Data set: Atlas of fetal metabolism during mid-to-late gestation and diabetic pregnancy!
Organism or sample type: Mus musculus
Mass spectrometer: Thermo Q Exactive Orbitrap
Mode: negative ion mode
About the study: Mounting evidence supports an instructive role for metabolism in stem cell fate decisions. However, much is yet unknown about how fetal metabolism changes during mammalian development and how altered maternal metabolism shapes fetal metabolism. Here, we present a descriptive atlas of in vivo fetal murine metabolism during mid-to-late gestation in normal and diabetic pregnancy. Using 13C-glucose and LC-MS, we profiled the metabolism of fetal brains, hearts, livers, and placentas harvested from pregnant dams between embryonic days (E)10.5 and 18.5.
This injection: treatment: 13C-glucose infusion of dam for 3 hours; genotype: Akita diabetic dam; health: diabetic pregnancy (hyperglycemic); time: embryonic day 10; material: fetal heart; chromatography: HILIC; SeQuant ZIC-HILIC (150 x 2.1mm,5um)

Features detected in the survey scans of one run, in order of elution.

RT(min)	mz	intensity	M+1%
14.37	384.8021	2.0e4	-
14.37	320.8605	1.8e4	-
14.37	551.9256	1.6e4	-
14.37	186.9028	1.6e4	-
14.37	360.8251	1.4e4	-
14.37	229.8879	1.3e4	-
14.37	482.7790	1.3e4	-
14.42	182.8962	4.8e4	-
14.42	272.8819	1.9e4	-
14.42	173.0803	1.4e4	-
14.54	260.8910	3.0e4	-
14.60	242.9770	4.7e4	-
14.60	330.0377	1.7e4	-
14.66	167.9425	2.3e4	-
14.77	182.9302	3.5e4	-
14.82	182.9424	2.2e4	-
14.82	198.9073	2.1e4	-
14.82	254.8742	1.3e4	-
14.88	94.9914	2.6e5	-
14.88	398.8223	1.2e5	-
14.88	182.8981	6.2e4	-
14.88	420.8043	2.8e4	-
14.88	209.8915	2.4e4	-
14.88	184.9358	2.2e4	-
14.88	184.8925	2.0e4	-
14.94	182.9918	5.5e4	-
14.94	183.0287	5.1e4	-
14.94	185.0270	1.7e4	-
15.00	182.9544	8.9e4	-
15.00	184.9514	2.7e4	-
15.00	210.9868	1.8e4	-
15.06	286.0119	5.7e4	-
15.06	182.9457	2.5e4	-
15.06	182.9259	1.9e4	-
15.11	182.9378	4.7e4	-
15.11	182.9788	3.4e4	-
15.11	220.8982	2.2e4	-
15.11	258.0033	1.5e4	-
15.18	152.9253	4.6e4	-
15.18	136.9479	3.9e4	-
